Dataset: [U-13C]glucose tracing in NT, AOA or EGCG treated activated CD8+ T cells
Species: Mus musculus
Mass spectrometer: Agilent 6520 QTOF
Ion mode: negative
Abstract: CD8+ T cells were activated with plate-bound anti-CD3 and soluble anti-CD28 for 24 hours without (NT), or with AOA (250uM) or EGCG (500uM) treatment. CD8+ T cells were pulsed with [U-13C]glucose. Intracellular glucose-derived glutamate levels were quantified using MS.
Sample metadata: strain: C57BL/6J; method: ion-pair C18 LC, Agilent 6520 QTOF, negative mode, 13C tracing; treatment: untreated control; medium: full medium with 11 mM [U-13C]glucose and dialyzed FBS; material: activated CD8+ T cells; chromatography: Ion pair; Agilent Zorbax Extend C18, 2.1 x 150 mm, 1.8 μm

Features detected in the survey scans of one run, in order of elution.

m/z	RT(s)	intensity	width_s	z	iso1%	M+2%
471.016	215	1.7e3	18	-	-	-
293.007	215	1.5e3	5	-	-	-
541.022	215	1.3e3	9	-	-	-
217.015	215	2.6e3	5	-	-	-
397.012	215	1.9e3	9	-	-	-
275.005	215	1.7e3	1	-	-	-
181.001	215	1.6e3	6	-	-	-
505.020	215	1.5e3	2	-	-	-
332.093	215	1.3e3	12	-	-	-
365.011	216	2.0e3	19	-	-	-
377.014	216	2.0e3	13	-	-	-
353.013	216	1.7e3	3	-	-	-
497.019	216	1.5e3	8	-	-	-
579.027	216	1.3e3	4	-	-	-
423.014	216	2.0e3	3	-	-	-
229.004	216	2.0e3	5	-	-	-
459.017	216	1.7e3	10	-	-	-
259.004	216	3.0e3	21	-	-	-
525.020	216	1.5e3	22	-	-	-
533.021	216	1.4e3	12	1	39	-
279.057	216	3.4e3	2	-	-	-
345.014	216	2.2e3	3	-	-	-
307.008	216	2.0e3	2	-	-	-
229.000	216	1.9e3	3	-	-	-
485.018	216	1.4e3	7	-	-	-
247.002	217	1.9e3	2	-	-	-
475.016	217	1.8e3	23	-	-	-
349.011	217	3.0e3	41	-	-	-
401.013	217	2.0e3	12	-	-	-
218.996	217	1.9e3	2	-	-	-
457.017	217	1.7e3	14	-	-	-
483.022	217	1.5e3	4	-	-	-
393.012	217	2.0e3	21	-	-	-
263.006	217	1.8e3	6	-	-	-
343.011	217	1.8e3	2	-	-	-
238.998	218	1.8e3	2	-	-	-
523.024	218	1.3e3	3	-	-	-
395.015	218	2.2e3	10	-	-	-
581.007	218	1.4e3	7	-	-	-
96.965	218	1.3e3	18	-	-	-
273.008	218	2.1e3	2	-	-	-
499.015	218	1.7e3	13	-	-	-
295.023	218	2.7e3	1	-	-	-
353.010	218	1.7e3	1	-	-	-
501.018	218	1.7e3	30	-	-	-
543.019	218	1.4e3	9	-	-	-
431.013	218	2.6e3	36	-	-	-
339.009	218	2.3e3	5	-	-	-
425.015	218	2.0e3	11	-	-	-
238.993	218	1.7e3	5	-	-	-
191.011	218	1.4e3	4	-	-	-
205.007	218	1.3e3	2	-	-	-
339.006	219	2.1e3	7	-	-	-
477.023	219	1.7e3	8	-	-	-
371.011	219	1.6e3	5	-	-	-
555.024	219	1.3e3	11	-	-	-
399.010	219	2.8e3	45	1	25	-
273.011	219	1.9e3	4	-	-	-
233.003	219	1.4e3	3	-	-	-
172.043	219	2.0e3	4	-	-	-
210.993	219	2.0e3	2	-	-	-
220.993	219	2.0e3	6	-	-	-
333.007	219	1.8e3	3	-	-	-
563.019	219	1.6e3	23	-	-	-
311.016	219	3.7e3	15	-	-	-
351.012	219	2.1e3	2	-	-	-
409.013	219	1.8e3	8	-	-	-
489.015	219	1.6e3	14	-	-	-
447.018	219	1.6e3	7	-	-	-
559.024	219	1.4e3	8	-	-	-
234.006	220	1.7e3	14	-	-	-
226.006	220	1.5e3	3	-	-	-
312.028	220	1.4e3	10	-	-	-
341.006	220	2.6e3	3	-	-	-
218.998	220	1.7e3	10	-	-	-
193.007	220	1.4e3	3	-	-	-
523.015	220	1.4e3	1	-	-	-
423.012	220	2.1e3	17	-	-	-
509.022	220	1.6e3	14	-	-	-
170.992	220	1.7e3	2	-	-	-
217.014	221	2.3e3	5	-	-	-
415.017	221	1.7e3	8	-	-	-
379.010	221	1.9e3	4	-	-	-
315.009	221	1.7e3	3	-	-	-
577.024	221	1.5e3	43	-	-	-
547.019	221	1.4e3	3	-	-	-
103.009	221	2.0e3	3	-	-	-
345.009	221	1.9e3	1	-	-	-
415.010	221	1.6e3	2	-	-	-
210.995	221	1.6e3	2	-	-	-
403.015	221	1.5e3	2	-	-	-
363.016	221	2.1e3	15	-	-	-
226.008	221	1.6e3	2	-	-	-
453.017	222	1.5e3	10	-	-	-
367.006	222	2.9e3	39	-	-	-
351.007	222	2.1e3	8	-	-	-
278.998	222	1.4e3	1	-	-	-
511.018	222	1.4e3	10	-	-	-
213.964	222	2.3e3	5	-	-	-
447.012	222	1.6e3	1	-	-	-
497.020	222	1.4e3	3	-	-	-
445.019	222	2.1e3	11	-	-	-
341.010	223	2.3e3	4	1	33	-
189.038	223	1.8e3	4	-	-	-
395.010	223	1.8e3	7	-	-	-
347.007	223	1.7e3	4	-	-	-
325.012	223	1.6e3	4	-	-	-
229.001	223	1.5e3	3	-	-	-
479.017	223	1.4e3	11	1	39	-
238.998	223	1.3e3	5	-	-	-
481.015	224	2.1e3	10	-	-	-
379.005	224	1.7e3	2	-	-	-
271.008	224	1.5e3	9	-	-	-
537.026	224	1.4e3	3	-	-	-
244.999	224	2.3e3	2	-	-	-
351.011	224	1.9e3	14	-	-	-
407.015	224	1.4e3	2	-	-	-
193.006	224	1.3e3	3	-	-	-
539.022	224	1.3e3	10	-	-	-
279.058	224	3.9e3	7	1	19	-
357.008	224	1.9e3	18	-	-	-
321.008	224	1.8e3	13	-	-	-
439.017	224	1.7e3	11	-	-	-
499.013	224	1.6e3	18	-	-	-
515.022	224	1.5e3	13	-	-	-
243.000	224	1.3e3	2	-	-	-
177.005	224	2.3e3	7	-	-	-
361.004	224	1.7e3	2	-	-	-
295.027	225	3.6e3	9	-	-	-
395.012	225	1.9e3	11	-	-	-
369.010	225	1.9e3	3	-	-	-
477.027	225	1.6e3	3	-	-	-
227.971	225	1.6e3	5	-	-	-
424.064	225	1.4e3	7	-	-	-
235.002	225	4.0e3	26	-	-	-
317.010	225	3.7e3	29	-	-	-
190.060	225	2.5e3	9	-	-	-
337.011	225	2.3e3	13	-	-	-
419.018	225	1.8e3	3	1	42	-
237.005	225	1.8e3	2	-	-	-
263.007	225	1.5e3	9	-	-	-
447.020	225	1.5e3	3	-	-	-
555.020	225	1.4e3	9	-	-	-
440.037	225	1.4e3	5	-	-	-
308.115	225	2.5e3	15	-	-	-
226.007	225	2.1e3	6	-	-	-
475.015	225	1.6e3	17	-	-	-
263.003	225	1.6e3	3	-	-	-
459.018	225	1.5e3	10	-	-	-
601.022	225	1.3e3	14	-	-	-
377.009	225	2.0e3	3	-	-	-
415.013	225	1.6e3	5	-	-	-
517.016	225	1.5e3	18	-	-	-
173.007	225	1.4e3	2	-	-	-
587.024	225	1.3e3	20	-	-	-
335.003	226	2.9e3	35	-	-	-
343.010	226	2.0e3	5	-	-	-
371.015	226	1.9e3	10	-	-	-
283.007	226	1.6e3	6	-	-	-
325.008	226	1.6e3	3	-	-	-
361.010	226	2.1e3	10	-	-	-
375.010	226	1.8e3	11	-	-	-
265.004	226	1.8e3	8	-	-	-
379.009	226	1.7e3	5	-	-	-
245.046	226	1.7e3	2	-	-	-
531.012	226	1.7e3	26	-	-	-
188.054	226	1.7e3	4	-	-	-
347.012	226	1.6e3	3	-	-	-
485.015	226	1.4e3	14	-	-	-
569.021	226	1.3e3	14	-	-	-
279.049	226	3.4e3	1	-	-	-
192.068	226	1.9e3	8	-	-	-
495.024	226	1.8e3	2	-	-	-
449.146	226	1.8e3	15	-	-	-
181.009	226	1.8e3	3	-	-	-
289.009	226	1.8e3	7	-	-	-
429.015	226	1.7e3	7	-	-	-
483.016	226	1.6e3	12	-	-	-
583.021	226	1.3e3	22	-	-	-
161.044	226	3.4e3	27	-	-	-
345.010	226	2.1e3	4	-	-	-
329.009	226	2.0e3	10	-	-	-
427.019	226	1.8e3	8	-	-	-
255.008	226	1.7e3	6	-	-	-
213.009	226	1.6e3	2	-	-	-
561.023	226	1.5e3	17	-	-	-
461.013	226	1.4e3	5	-	-	-
226.992	227	4.5e3	9	-	-	-
285.001	227	3.9e3	11	-	-	-
299.013	227	3.1e3	8	-	-	-
313.010	227	1.9e3	7	-	-	-
391.012	227	1.8e3	6	1	33	-
403.011	227	1.7e3	10	-	-	-
133.006	227	1.6e3	8	-	-	-
233.007	227	1.4e3	3	-	-	-
535.022	227	1.4e3	8	-	-	-
549.025	227	1.4e3	2	-	-	-
226.002	227	2.0e3	6	-	-	-
473.020	227	1.7e3	4	-	-	-
545.020	227	1.6e3	20	-	-	-
221.000	227	1.5e3	2	-	-	-
537.017	227	1.5e3	5	-	-	-
467.016	227	1.5e3	3	-	-	-
273.014	227	2.1e3	6	1	27	-
307.004	227	2.0e3	12	-	-	-
339.008	227	1.9e3	13	-	-	-
203.045	227	1.7e3	6	-	-	-
469.017	227	1.6e3	7	-	-	-
425.014	227	1.6e3	3	-	-	-
247.000	227	1.6e3	9	-	-	-
547.017	227	1.4e3	4	-	-	-
533.019	227	1.4e3	15	-	-	-
595.021	227	1.3e3	30	-	-	-
293.004	227	1.3e3	8	-	-	-
319.007	227	1.9e3	16	-	-	-
347.007	227	1.8e3	2	-	-	-
497.018	227	1.7e3	10	-	-	-
471.014	227	1.7e3	11	-	-	-
487.015	227	1.7e3	5	-	-	-
263.005	227	1.5e3	1	-	-	-
567.021	227	1.3e3	13	-	-	-
153.001	227	3.4e3	17	-	-	-
202.997	227	2.7e3	18	-	-	-
477.018	227	1.9e3	12	-	-	-
419.018	227	1.8e3	2	-	-	-
505.016	227	1.8e3	20	-	-	-
327.010	227	1.7e3	5	-	-	-
281.007	227	1.6e3	4	-	-	-
475.020	227	1.5e3	2	-	-	-
313.011	227	1.5e3	10	-	-	-
581.011	227	1.4e3	5	-	-	-
571.021	227	1.3e3	13	-	-	-
541.020	227	1.3e3	17	-	-	-
359.006	228	2.6e3	7	-	-	-
343.008	228	2.0e3	4	-	-	-
409.017	228	1.9e3	5	-	-	-
419.013	228	1.9e3	3	-	-	-
139.005	228	1.6e3	12	-	-	-
389.009	228	1.6e3	3	-	-	-
289.012	228	1.5e3	6	-	-	-
491.018	228	1.5e3	17	-	-	-
207.009	228	1.3e3	4	-	-	-
645.020	228	1.3e3	15	-	-	-
251.005	228	2.3e3	3	-	-	-
481.012	228	2.2e3	15	-	-	-
217.016	228	2.1e3	4	-	-	-
407.013	228	1.7e3	4	-	-	-
389.012	228	1.7e3	8	-	-	-
213.008	228	1.7e3	8	-	-	-
325.006	228	1.6e3	10	-	-	-
160.060	228	2.9e3	7	-	-	-
209.006	228	2.5e3	17	-	-	-
361.006	228	1.7e3	2	-	-	-
411.012	228	1.6e3	14	-	-	-
371.009	228	1.4e3	5	-	-	-
220.997	228	1.4e3	3	-	-	-
575.023	228	1.4e3	37	-	-	-
252.998	228	2.6e3	17	-	-	-
427.014	228	1.8e3	2	-	-	-
523.018	228	1.5e3	13	-	-	-
513.025	228	1.5e3	2	-	-	-
246.999	228	1.5e3	2	-	-	-
275.005	228	1.5e3	6	-	-	-
202.941	228	1.5e3	18	-	-	-
239.007	228	1.3e3	1	-	-	-
495.021	229	1.8e3	3	1	33	-
369.010	229	1.7e3	8	-	-	-
365.013	229	1.5e3	5	-	-	-
521.024	229	1.4e3	2	-	-	-
162.067	229	3.7e3	6	-	-	-
59.014	229	2.3e3	9	-	-	-
345.010	229	1.7e3	2	-	-	-
573.026	229	1.4e3	31	-	-	-
453.015	229	1.4e3	3	-	-	-
551.023	229	1.4e3	14	-	-	-
383.011	229	1.8e3	4	-	-	-
355.012	229	2.2e3	11	-	-	-
305.014	229	2.1e3	2	-	-	-
455.017	229	1.9e3	6	-	-	-
359.007	229	1.7e3	4	-	-	-
397.016	229	1.7e3	5	-	-	-
537.020	229	1.7e3	11	-	-	-
217.012	230	1.7e3	6	-	-	-
419.015	230	1.7e3	9	-	-	-
289.008	230	1.6e3	1	-	-	-
301.010	230	1.8e3	1	-	-	-
193.004	230	1.7e3	4	-	-	-
223.011	230	1.7e3	7	-	-	-
377.007	230	1.7e3	2	-	-	-
103.004	230	3.9e3	10	-	-	-
415.011	230	1.6e3	3	-	-	-
263.006	230	1.4e3	2	-	-	-
291.008	230	2.5e3	9	-	-	-
433.011	230	1.7e3	5	-	-	-
451.015	230	1.7e3	15	-	-	-
487.017	230	1.6e3	11	1	33	-
425.011	230	1.5e3	8	-	-	-
683.016	231	2.1e3	17	-	-	-
417.009	231	2.1e3	17	-	-	-
253.003	231	1.9e3	4	-	-	-
283.009	231	1.5e3	5	-	-	-
407.009	231	1.4e3	3	-	-	-
469.014	231	1.4e3	2	1	40	-
453.015	231	1.3e3	7	-	-	-
279.005	231	1.7e3	6	-	-	-
427.019	231	1.6e3	2	-	-	-
265.002	231	1.5e3	3	-	-	-
439.012	231	1.4e3	13	-	-	-
251.005	231	2.2e3	6	-	-	-
353.001	231	1.9e3	3	-	-	-
581.011	231	1.5e3	4	-	-	-
191.065	231	1.5e3	2	-	-	-
511.022	231	1.3e3	5	-	-	-
182.993	232	2.0e3	4	-	-	-
241.005	232	2.0e3	7	-	-	-
353.005	232	1.9e3	5	-	-	-
391.005	232	1.8e3	2	-	-	-
437.014	232	1.5e3	9	-	-	-
213.069	232	1.4e3	9	-	-	-
543.019	232	1.3e3	14	1	36	106
221.000	232	1.3e3	5	-	-	-
150.036	232	2.9e3	5	-	-	-
151.042	232	2.1e3	7	-	-	-
361.006	232	1.5e3	3	-	-	-
469.017	232	1.5e3	9	-	-	-
152.046	232	1.4e3	8	-	-	-
367.005	232	2.2e3	10	-	-	-
333.009	232	1.8e3	9	-	-	-
467.010	232	1.7e3	2	-	-	-
397.009	232	1.7e3	5	-	-	-
347.010	232	1.6e3	4	-	-	-
301.007	232	1.5e3	3	-	-	-
563.017	232	1.4e3	7	-	-	-
483.020	232	1.3e3	2	-	-	-
257.003	232	1.3e3	7	-	-	-
401.067	232	3.4e3	1	-	-	-
331.012	233	2.1e3	2	-	-	-
405.017	233	1.7e3	1	-	-	-
441.012	233	1.5e3	11	-	-	-
393.013	233	1.3e3	4	-	-	-
407.013	233	1.3e3	3	-	-	-
381.012	233	2.5e3	8	-	-	-
345.009	233	1.8e3	5	-	-	-
130.993	233	1.7e3	5	-	-	-
365.010	233	1.6e3	7	-	-	-
329.008	233	1.3e3	3	-	-	-
235.002	233	3.3e3	5	-	-	-
185.007	233	2.2e3	2	-	-	-
321.001	233	1.5e3	7	-	-	-
377.011	233	1.4e3	2	-	-	-
105.019	234	2.3e3	10	-	-	-
343.010	234	1.4e3	5	-	-	-
347.008	234	1.4e3	4	-	-	-
232.047	234	1.3e3	2	-	-	-
218.997	234	1.3e3	8	-	-	-
277.001	234	2.2e3	3	-	-	-
405.011	234	1.5e3	6	-	-	-
281.008	234	1.4e3	3	-	-	-
263.002	234	1.4e3	3	-	-	-
427.015	234	1.3e3	4	-	-	-
275.006	234	1.3e3	1	-	-	-
351.004	234	1.7e3	8	-	-	-
234.053	234	1.6e3	3	-	-	-
467.005	234	1.4e3	2	-	-	-
265.002	234	1.4e3	1	-	-	-
148.050	235	3.9e3	5	-	-	-
337.007	235	1.4e3	5	-	-	-
421.014	235	1.3e3	3	-	-	-
146.045	235	2.4e3	8	-	-	-
359.007	235	1.3e3	7	-	-	-
285.126	235	1.3e3	4	-	-	-
235.052	235	3.2e3	6	-	-	-
182.991	235	1.6e3	4	-	-	-
355.013	235	1.6e3	3	-	-	-
395.007	235	1.5e3	5	-	-	-
232.050	235	1.4e3	7	-	-	-
413.019	235	1.6e3	2	-	-	-
401.004	235	1.3e3	1	-	-	-
115.048	236	3.3e3	10	-	-	-
234.050	236	1.7e3	3	-	-	-
253.001	236	1.6e3	2	-	-	-
352.999	236	1.5e3	2	-	-	-
295.002	236	1.3e3	7	-	-	-
509.016	236	1.3e3	7	-	-	-
331.003	236	1.5e3	3	-	-	-
301.003	236	1.4e3	6	-	-	-
323.006	236	1.4e3	2	-	-	-
139.006	236	2.2e3	6	-	-	-
145.000	237	1.9e3	5	-	-	-
238.995	237	2.1e3	2	-	-	-
267.091	238	1.3e3	1	-	-	-
310.034	238	1.5e3	2	-	-	-
238.997	238	2.3e3	11	-	-	-
241.002	238	1.3e3	2	-	-	-
323.005	239	1.3e3	6	-	-	-
385.002	239	1.4e3	4	-	-	-
277.024	239	2.3e3	3	-	-	-
203.000	240	1.3e3	8	-	-	-
217.992	240	1.5e3	9	-	-	-
174.040	241	1.6e3	8	-	-	-
